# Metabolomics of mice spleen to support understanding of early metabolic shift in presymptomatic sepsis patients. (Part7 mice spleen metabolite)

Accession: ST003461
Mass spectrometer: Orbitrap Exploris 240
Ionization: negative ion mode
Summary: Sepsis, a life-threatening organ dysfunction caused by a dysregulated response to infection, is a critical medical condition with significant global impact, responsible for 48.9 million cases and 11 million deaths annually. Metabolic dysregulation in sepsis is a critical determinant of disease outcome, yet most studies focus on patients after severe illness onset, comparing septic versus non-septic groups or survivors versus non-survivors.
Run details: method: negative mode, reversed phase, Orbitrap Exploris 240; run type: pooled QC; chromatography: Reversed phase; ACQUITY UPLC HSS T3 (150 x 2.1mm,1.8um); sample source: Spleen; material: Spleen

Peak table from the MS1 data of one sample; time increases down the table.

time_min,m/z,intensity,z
4.73,213.124,1.7e5,-
4.73,850.947,1.5e5,-
4.74,486.218,3.5e5,-
4.74,437.089,2.7e5,1
4.74,418.231,2.3e5,-
4.74,435.221,2.3e5,-
4.74,372.225,2.1e5,-
4.74,340.199,1.7e5,-
4.74,348.008,1.6e5,-
4.74,427.061,1.6e5,1
4.74,261.109,1.4e5,-
4.74,337.980,1.3e5,-
4.74,666.231,1.1e5,-
4.74,217.083,8.1e4,-
4.74,417.031,6.4e4,-
4.75,89.024,3.4e5,-
4.75,345.128,3.2e5,-
4.75,235.120,2.8e5,-
4.75,331.060,2.8e5,-
4.75,321.031,2.4e5,-
4.75,381.139,2.3e5,-
4.75,330.052,2.0e5,-
4.75,267.146,1.9e5,-
4.75,392.091,1.8e5,1
4.75,303.123,1.6e5,-
4.75,320.023,1.6e5,-
4.75,347.104,1.4e5,-
4.75,333.060,9.3e4,-
4.75,359.994,8.8e4,-
4.75,316.151,8.8e4,-
4.75,374.062,8.2e4,-
4.75,232.132,7.8e4,-
4.75,323.029,7.0e4,-
4.75,364.033,7.0e4,-
4.75,379.006,6.6e4,-
4.75,389.035,6.1e4,-
4.75,354.005,5.9e4,-
4.75,434.016,5.4e4,1
4.78,207.931,4.1e5,-
4.78,603.337,2.5e5,-
4.78,346.056,1.3e5,-
4.78,101.941,1.2e5,-
4.78,163.941,1.1e5,-
4.78,143.935,9.2e4,-
4.78,465.787,6.9e4,1
4.78,163.847,6.4e4,-
4.78,153.912,5.8e4,-
4.79,339.941,1.3e5,-
4.79,375.918,1.2e5,-
4.79,349.970,1.1e5,1
4.79,511.793,9.2e4,1
4.79,485.237,8.2e4,-
4.79,134.988,8.0e4,-
4.79,377.915,7.8e4,-
4.79,179.936,7.1e4,-
4.80,301.131,3.3e5,1
4.80,251.053,1.8e5,-
4.80,274.141,1.4e5,-
4.80,420.974,1.1e5,-
4.80,318.167,9.9e4,-
4.81,346.162,1.3e5,1
4.81,542.300,8.5e4,-
4.82,132.868,3.0e5,-
4.82,134.865,2.3e5,-
4.82,288.120,1.6e5,-
4.82,240.099,1.4e5,-
4.82,286.189,9.6e4,-
4.82,345.178,8.0e4,-
4.82,374.993,8.0e4,-
4.82,286.104,7.0e4,-
4.83,886.465,3.8e5,2
4.83,244.130,2.0e5,-
4.83,831.422,1.1e5,1
4.83,157.872,1.0e5,-
4.83,373.209,8.4e4,-
4.83,189.858,7.2e4,-
4.84,125.873,4.3e5,-
4.84,382.173,3.4e5,1
4.84,217.866,3.3e5,-
4.84,137.899,2.9e5,-
4.84,127.870,2.7e5,-
4.84,197.902,1.9e5,-
4.84,219.845,1.4e5,-
4.84,205.840,1.3e5,-
4.84,207.837,1.3e5,-
4.84,211.918,9.7e4,-
4.84,199.899,6.5e4,-
4.84,219.863,6.0e4,-
4.84,223.902,5.9e4,-
4.84,257.819,5.5e4,-
4.86,231.099,4.2e5,1
4.86,277.086,3.8e5,1
4.86,116.929,1.5e5,-
4.86,199.072,9.5e4,-
4.86,236.930,7.6e4,-
4.86,414.247,7.3e4,-
4.86,197.808,7.1e4,-
4.86,330.016,5.6e4,-
4.86,599.389,5.4e4,-
4.87,357.251,1.0e5,-
4.87,408.026,7.0e4,-
4.88,730.365,4.4e5,1
4.88,136.910,2.3e5,-
4.88,343.198,2.1e5,-
4.88,258.146,1.7e5,-
4.88,393.040,1.5e5,-
4.88,888.444,1.3e5,-
4.88,515.146,1.2e5,-
4.88,307.856,1.1e5,-
4.88,561.152,9.4e4,-
4.88,349.868,8.6e4,-
4.88,431.014,7.9e4,-
4.88,403.068,7.1e4,-
4.89,126.881,2.1e5,-
4.89,172.868,1.1e5,-
4.89,429.017,1.0e5,-
4.89,438.211,9.9e4,-
4.89,92.920,6.1e4,-
4.90,601.248,2.5e5,-
4.90,229.874,2.1e5,-
4.90,170.871,1.7e5,-
4.90,302.172,1.5e5,-
4.90,128.878,1.3e5,-
4.90,329.183,1.2e5,-
4.90,183.848,1.1e5,-
4.90,187.861,1.1e5,-
4.90,221.842,9.4e4,-
4.90,238.858,9.0e4,-
4.90,326.830,8.5e4,-
4.90,123.902,8.5e4,-
4.90,315.168,7.8e4,-
4.90,231.871,7.7e4,-
4.90,185.845,7.2e4,-
4.90,258.916,7.0e4,-
4.90,248.887,6.6e4,-
4.90,338.859,6.2e4,-
4.90,240.855,5.6e4,-
4.91,695.349,1.3e5,-
4.91,766.401,1.1e5,-
4.91,494.790,6.0e4,-
4.92,637.343,4.1e5,1
4.92,358.047,2.6e5,-
4.92,348.018,2.0e5,-
4.92,357.226,1.8e5,1
4.92,823.443,1.2e5,2
4.92,359.054,9.8e4,-
4.92,800.942,9.1e4,-
4.92,383.994,8.5e4,-
4.92,387.224,5.6e4,-
4.93,361.961,4.7e5,-
4.93,273.073,3.8e5,-
4.93,315.204,2.7e5,-
4.93,351.932,2.0e5,-
4.93,265.041,1.9e5,-
4.93,487.234,1.9e5,-
4.93,815.428,1.5e5,2
4.93,568.139,1.4e5,-
4.93,363.958,1.4e5,-
4.93,290.063,1.3e5,-
4.93,353.929,1.1e5,-
4.94,694.315,4.4e5,1
4.94,357.251,2.5e5,-
4.94,466.279,2.0e5,-
4.94,375.969,1.6e5,-
4.94,455.263,1.1e5,-
4.94,409.257,1.1e5,-
4.94,301.152,1.0e5,-
4.94,445.234,9.5e4,-
4.94,726.251,7.3e4,-
4.94,472.253,6.8e4,-
4.94,365.096,6.1e4,-
4.96,396.026,4.0e5,1
4.96,385.997,2.6e5,1
4.96,516.268,1.3e5,-
4.96,359.157,1.0e5,-
4.96,377.966,9.6e4,-
4.96,351.029,7.9e4,-
4.97,420.225,2.8e5,-
4.97,336.859,2.5e5,1
4.97,180.900,2.2e5,-
4.97,239.903,2.1e5,-
4.97,257.914,9.4e4,-
4.97,193.877,5.6e4,-
4.98,695.422,2.9e5,2
4.98,723.932,2.5e5,2
4.98,766.386,1.8e5,1
4.98,718.424,1.5e5,2
4.98,746.935,9.3e4,-
4.98,908.460,9.2e4,-
4.98,358.173,8.0e4,-
4.99,361.953,2.0e5,-
4.99,251.053,1.1e5,-
4.99,366.215,7.2e4,-
5.00,258.146,4.5e5,1
5.00,337.012,2.9e5,-
5.00,371.981,2.9e5,1
5.00,326.984,2.6e5,-
5.00,351.081,1.4e5,-
5.00,524.284,1.4e5,1
5.00,291.021,1.2e5,-
